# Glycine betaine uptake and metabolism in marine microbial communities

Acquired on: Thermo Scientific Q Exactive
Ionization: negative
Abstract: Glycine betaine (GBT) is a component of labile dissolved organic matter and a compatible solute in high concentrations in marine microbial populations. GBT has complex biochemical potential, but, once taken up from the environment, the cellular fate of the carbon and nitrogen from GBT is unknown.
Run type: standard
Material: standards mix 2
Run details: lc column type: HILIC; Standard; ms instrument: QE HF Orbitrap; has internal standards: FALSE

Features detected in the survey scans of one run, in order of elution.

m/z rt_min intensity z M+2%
149.046 14.71 2.3e5 - -
99.019 14.71 2.3e5 - -
111.019 14.71 1.9e5 - -
72.008 14.71 1.3e5 - -
137.035 14.71 1.2e5 - -
60.973 14.73 1.4e5 - -
188.954 14.73 8.9e4 - -
222.915 14.79 8.4e4 - -
60.870 14.81 6.3e5 - -
125.035 14.84 8.2e4 - -
60.980 14.85 5.7e5 - -
129.091 14.85 1.6e5 - -
89.023 14.88 1.1e5 - -
117.928 14.88 8.6e4 - -
141.001 14.96 1.4e5 - -
95.979 14.96 1.4e5 - -
72.008 14.96 1.3e5 - -
304.921 15.03 1.4e5 - -
162.959 15.03 1.2e5 - -
60.957 15.04 3.1e5 - -
135.944 15.04 1.5e5 - -
280.906 15.04 1.3e5 - -
61.017 15.06 7.6e5 - -
171.067 15.07 4.7e5 - -
118.040 15.07 4.6e5 - -
157.051 15.07 3.7e5 - -
61.036 15.07 3.5e5 - -
89.023 15.09 1.1e5 - -
227.869 15.10 2.0e5 - -
87.019 15.10 1.3e5 - -
222.915 15.12 1.1e5 - -
100.003 15.12 9.9e4 - -
61.027 15.14 2.8e5 - -
72.008 15.14 1.7e5 - -
90.009 15.15 4.2e5 - -
180.957 15.15 3.5e5 - -
188.954 15.15 1.1e5 - -
60.979 15.17 3.3e5 - -
63.999 15.17 1.2e5 - -
105.935 15.18 1.3e5 - -
157.012 15.18 1.1e5 - -
129.091 15.21 1.5e5 - -
116.927 15.23 4.8e5 - -
137.035 15.26 2.1e5 - -
213.073 15.26 1.5e5 - -
120.056 15.28 7.9e5 - -
130.040 15.28 6.7e5 - -
118.040 15.28 6.5e5 - -
157.051 15.28 6.3e5 - -
171.067 15.28 6.1e5 - -
133.051 15.28 6.0e5 - -
105.045 15.28 5.9e5 - -
159.067 15.28 5.3e5 - -
175.062 15.28 4.4e5 - -
189.078 15.28 4.0e5 - -
162.066 15.28 3.9e5 - -
160.051 15.28 3.1e5 - -
119.024 15.28 2.8e5 - -
187.062 15.28 2.6e5 - -
89.013 15.28 2.0e5 - -
164.046 15.28 1.6e5 - -
96.056 15.28 1.5e5 - -
239.106 15.28 1.4e5 - -
225.089 15.28 1.4e5 - -
150.066 15.29 4.9e5 - -
177.077 15.31 2.8e5 - -
202.073 15.31 2.3e5 - -
173.083 15.31 2.1e5 - -
216.089 15.31 2.0e5 - -
119.060 15.31 1.5e5 - -
100.003 15.31 1.2e5 - -
135.030 15.31 1.2e5 - -
191.093 15.31 1.1e5 - -
60.870 15.32 5.7e5 - -
122.035 15.34 7.9e5 - -
163.062 15.34 7.7e5 - -
121.051 15.34 7.5e5 - -
134.035 15.34 7.3e5 - -
65.997 15.34 5.7e5 - -
186.078 15.34 5.3e5 - -
110.035 15.34 4.6e5 - -
108.019 15.34 4.4e5 - -
93.008 15.34 4.1e5 - -
147.067 15.34 4.1e5 - -
138.066 15.34 3.9e5 - -
121.040 15.34 3.8e5 - -
125.035 15.34 3.5e5 - -
198.078 15.34 3.2e5 - -
116.024 15.34 2.9e5 - -
172.062 15.34 2.5e5 - -
190.073 15.34 2.3e5 - -
108.056 15.34 2.2e5 - -
161.083 15.34 2.2e5 - -
113.035 15.34 2.1e5 - -
146.035 15.34 2.1e5 - -
173.046 15.34 2.1e5 - -
228.089 15.34 2.1e5 - -
135.055 15.34 1.9e5 - -
166.062 15.34 1.9e5 - -
133.040 15.34 1.9e5 - -
134.071 15.34 1.9e5 - -
210.078 15.34 1.7e5 - -
100.039 15.34 1.6e5 - -
184.062 15.34 1.6e5 - -
174.078 15.34 1.5e5 - -
150.030 15.34 1.5e5 - -
174.067 15.34 1.4e5 - -
138.019 15.34 1.4e5 - -
94.029 15.34 1.3e5 - -
203.093 15.34 1.0e5 - -
135.067 15.34 1.0e5 - -
222.915 15.34 1.0e5 - -
122.967 15.34 9.7e4 - -
92.024 15.39 7.9e5 - -
107.024 15.39 7.0e5 - -
82.040 15.39 6.9e5 - -
107.043 15.39 5.0e5 - -
111.055 15.39 4.6e5 - -
124.051 15.39 4.5e5 - -
97.040 15.39 3.7e5 - -
144.056 15.39 2.5e5 - -
110.043 15.39 2.0e5 - -
96.008 15.39 1.8e5 - -
140.046 15.39 1.5e5 - -
139.050 15.39 1.3e5 - -
61.043 15.42 1.2e5 - -
157.012 15.43 1.3e5 - -
188.954 15.43 1.2e5 - -
171.138 15.43 1.1e5 - -
116.927 15.45 5.0e5 - -
60.979 15.45 2.5e5 - -
61.998 15.45 2.1e5 - -
213.073 15.46 1.4e5 - -
256.911 15.48 1.4e5 - -
190.974 15.50 1.0e5 - -
138.019 15.56 9.5e4 - -
60.870 15.57 5.3e5 - -
90.009 15.59 4.1e5 - -
116.024 15.59 1.5e5 - -
133.040 15.59 1.1e5 - -
61.027 15.61 3.3e5 - -
160.051 15.62 1.7e5 - -
129.091 15.62 1.4e5 - -
162.067 15.64 3.2e5 - -
67.029 15.64 2.2e5 - -
144.056 15.64 2.1e5 - -
216.089 15.64 1.8e5 - -
227.871 15.64 1.8e5 - -
96.056 15.64 1.4e5 - -
112.998 15.64 1.3e5 - -
85.028 15.64 1.2e5 - -
148.051 15.65 7.6e5 - -
82.029 15.65 7.3e5 - -
136.051 15.65 7.1e5 - -
122.035 15.65 6.7e5 - -
163.062 15.65 6.3e5 - -
81.045 15.65 5.7e5 - -
150.066 15.65 4.9e5 - -
110.035 15.65 4.8e5 - -
95.024 15.65 4.7e5 - -
124.051 15.65 4.5e5 - -
107.024 15.65 4.1e5 - -
123.055 15.65 3.8e5 - -
175.062 15.65 3.7e5 - -
138.066 15.65 3.0e5 - -
84.008 15.65 2.1e5 - -
114.019 15.65 2.0e5 - -
93.008 15.65 2.0e5 - -
157.012 15.65 1.3e5 - -
146.035 15.65 1.2e5 - -
88.003 15.65 1.1e5 - -
134.035 15.67 6.6e5 - -
133.051 15.67 4.7e5 - -
99.019 15.67 4.3e5 - -
149.046 15.67 3.2e5 - -
161.046 15.67 2.2e5 - -
96.008 15.67 1.6e5 - -
150.030 15.67 1.5e5 - -
129.055 15.67 7.2e4 - -
96.969 15.70 9.4e4 - -
61.998 15.73 1.9e5 - -
60.870 15.79 6.9e5 - -
141.000 15.79 1.1e5 - -
92.024 15.81 6.9e5 - -
187.062 15.81 2.5e5 - -
93.008 15.81 2.4e5 - -
161.046 15.81 1.9e5 - -
137.035 15.81 1.7e5 - -
160.051 15.81 1.6e5 - -
190.073 15.81 1.5e5 - -
202.073 15.81 1.5e5 - -
133.059 15.81 9.9e4 - -
101.034 15.81 9.4e4 - -
172.007 15.83 1.6e5 - -
166.054 15.83 1.4e5 - -
188.954 15.83 1.2e5 - -
108.019 15.84 3.1e5 - -
177.077 15.84 1.8e5 - -
61.001 15.86 5.2e5 - -
61.010 15.86 1.2e5 - -
111.055 15.87 2.5e5 - -
125.035 15.87 2.0e5 - -
60.974 15.87 1.5e5 - -
68.013 15.89 7.1e5 - -
136.051 15.89 7.1e5 - -
66.009 15.89 5.7e5 - -
95.024 15.89 3.9e5 - -
65.997 15.89 3.5e5 - -
166.061 15.89 1.3e5 - -
134.981 15.89 8.5e4 - -
123.901 15.92 1.3e5 - -
60.870 15.94 6.5e5 - -
99.008 15.94 1.1e5 - -
265.910 15.95 1.5e5 - -
112.998 15.95 1.3e5 - -
222.915 15.95 1.2e5 - -
89.023 15.97 1.2e5 - -
61.027 15.98 2.9e5 - -
60.979 15.98 2.5e5 - -
61.005 15.98 2.4e5 - -
97.040 15.98 2.3e5 - -
133.040 15.98 1.4e5 - -
134.071 15.98 1.1e5 - -
256.947 16.05 9.9e4 - -
61.036 16.06 3.0e5 - -
227.868 16.06 2.1e5 - -
190.073 16.06 1.7e5 - -
113.035 16.06 1.1e5 - -
61.027 16.08 2.3e5 - -
111.019 16.08 1.6e5 - -
163.062 16.11 8.1e5 - -
120.056 16.11 8.0e5 - -
121.051 16.11 7.7e5 - -
118.040 16.11 7.7e5 - -
122.035 16.11 7.4e5 - -
130.040 16.11 6.8e5 - -
134.035 16.11 6.8e5 - -
171.067 16.11 6.6e5 - -
105.045 16.11 6.4e5 - -
157.051 16.11 6.0e5 - -
159.067 16.11 5.6e5 - -
175.062 16.11 5.4e5 - -
133.051 16.11 5.4e5 - -
90.009 16.11 5.2e5 - -
189.078 16.11 4.4e5 - -
107.024 16.11 4.4e5 - -
147.067 16.11 4.2e5 - -
172.062 16.11 3.6e5 - -
121.040 16.11 3.5e5 - -
187.062 16.11 3.4e5 - -
146.071 16.11 3.4e5 - -
177.078 16.11 3.2e5 - -
132.983 16.11 3.0e5 - -
202.073 16.11 2.4e5 - -
144.056 16.11 2.3e5 - -
160.051 16.11 2.2e5 - -
119.024 16.11 2.2e5 - -
137.035 16.11 2.1e5 - -
61.009 16.19 1.4e5 - -
100.039 16.19 8.9e4 - -
135.944 16.20 1.2e5 - -
60.967 16.22 6.5e5 - -
190.974 16.23 1.2e5 - -
148.051 16.25 7.1e5 - -
136.051 16.25 6.9e5 - -
163.062 16.25 6.5e5 - -
134.035 16.25 5.2e5 - -
122.035 16.25 5.2e5 - -
95.024 16.25 4.6e5 - -
108.019 16.25 4.0e5 - -
93.008 16.25 2.7e5 - -
111.019 16.25 2.5e5 - -
125.035 16.25 2.4e5 - -
173.046 16.25 1.6e5 - -
96.008 16.25 1.4e5 - -
94.992 16.25 1.1e5 - -
272.924 16.25 1.0e5 - -
120.056 16.27 5.4e5 - -
159.067 16.27 3.5e5 - -
119.024 16.27 1.5e5 - -
133.040 16.27 1.4e5 - -
146.035 16.27 9.4e4 - -
178.062 16.27 7.9e4 - -
188.954 16.28 1.0e5 - -
133.051 16.30 3.8e5 - -
187.062 16.30 1.7e5 - -
146.071 16.30 1.5e5 - -
171.138 16.33 1.2e5 - -
116.933 16.33 7.4e4 - -
88.003 16.34 1.4e5 - -
256.947 16.34 1.1e5 - -
72.008 16.36 1.2e5 - -
213.073 16.38 1.4e5 - -
122.035 16.41 5.1e5 - -
202.073 16.41 2.2e5 - -
105.935 16.41 9.7e4 - -
162.959 16.41 8.6e4 - -
138.019 16.44 8.2e4 - -
61.998 16.47 1.8e5 - -
61.005 16.47 1.6e5 - -
190.974 16.47 1.2e5 - -
188.954 16.49 1.8e5 - -
133.984 16.49 8.7e4 - -
280.906 16.50 1.6e5 - -
122.966 16.50 1.1e5 - -
131.035 16.52 8.3e5 - -
134.035 16.52 8.0e5 - -
107.024 16.52 7.5e5 - -
120.056 16.52 7.3e5 - -
82.029 16.52 6.8e5 - -
82.040 16.52 6.8e5 - -
65.997 16.52 6.7e5 - -
121.051 16.52 6.6e5 - -
95.024 16.52 6.3e5 - -
150.066 16.52 6.2e5 - -
171.067 16.52 6.2e5 - -
130.040 16.52 6.2e5 - -
175.062 16.52 5.9e5 - -
108.019 16.52 5.8e5 - -
157.051 16.52 5.7e5 - -
159.067 16.52 5.7e5 - -
110.035 16.52 5.3e5 - -
189.078 16.52 5.1e5 - -
124.051 16.52 5.1e5 - -
162.067 16.52 5.0e5 - -
111.055 16.52 4.8e5 - -
86.024 16.52 4.7e5 - -
97.040 16.52 4.5e5 - -
99.019 16.52 4.3e5 - -
147.067 16.52 4.1e5 - -
133.051 16.52 4.1e5 - -
98.024 16.52 3.8e5 - -
90.009 16.52 3.7e5 - -
67.029 16.52 3.6e5 - -
125.035 16.52 3.5e5 - -
121.040 16.52 3.5e5 - -
149.046 16.52 3.4e5 - -
186.078 16.52 3.4e5 - -
172.062 16.52 3.2e5 - -
177.077 16.52 3.2e5 - -
137.035 16.52 3.0e5 - -
76.987 16.52 3.0e5 - -
138.066 16.52 2.8e5 - -
144.056 16.52 2.8e5 - -
134.071 16.52 2.7e5 - -
69.008 16.52 2.7e5 - -
173.083 16.52 2.6e5 - -
146.071 16.52 2.5e5 - -
114.019 16.52 1.9e5 - -
96.008 16.52 1.9e5 - -
96.056 16.52 1.6e5 - -
123.055 16.53 4.5e5 - -
81.045 16.53 4.3e5 - -
138.030 16.53 1.5e5 - -
72.992 16.53 1.1e5 - -
141.001 16.55 1.4e5 - -
105.935 16.56 1.4e5 - -
338.896 16.56 9.2e4 - -
157.012 16.58 1.1e5 - -
123.901 16.60 1.3e5 - -
60.956 16.61 3.0e5 - -
222.915 16.61 1.3e5 - -
60.870 16.67 5.2e5 - -
61.027 16.67 2.7e5 - -
80.011 16.67 1.5e5 - -
61.037 16.67 1.5e5 - -
96.969 16.67 8.8e4 - -
94.992 16.69 8.1e4 - -
249.146 16.70 1.5e5 - -
137.035 16.70 1.4e5 - -
99.008 16.72 1.2e5 - -
214.080 16.73 1.7e5 - -
76.969 16.75 1.5e5 - -
202.073 16.77 1.7e5 - -
72.992 16.77 1.0e5 - -
166.054 16.78 9.8e4 - -
138.019 16.80 1.1e5 - -
227.869 16.81 1.8e5 - -
128.071 16.81 1.8e5 - -
119.024 16.81 1.3e5 - -
228.089 16.81 7.6e4 - -
145.051 16.83 5.7e5 - -
121.051 16.83 3.8e5 - -
105.045 16.83 3.7e5 - -
187.145 16.83 2.1e5 - -
141.001 16.83 1.4e5 - -
112.998 16.83 1.2e5 - -
187.062 16.84 2.1e5 - -
146.071 16.84 1.0e5 - -
256.947 16.84 9.3e4 - -
127.050 16.86 7.0e4 - -
82.029 16.90 4.0e5 - -
114.019 16.90 1.3e5 - -
65.013 16.92 6.5e5 - -
68.013 16.92 5.6e5 - -
122.035 16.92 4.3e5 - -
66.009 16.92 3.5e5 - -
110.035 16.92 3.0e5 - -
144.056 16.92 1.4e5 - -
94.992 16.92 1.3e5 - -
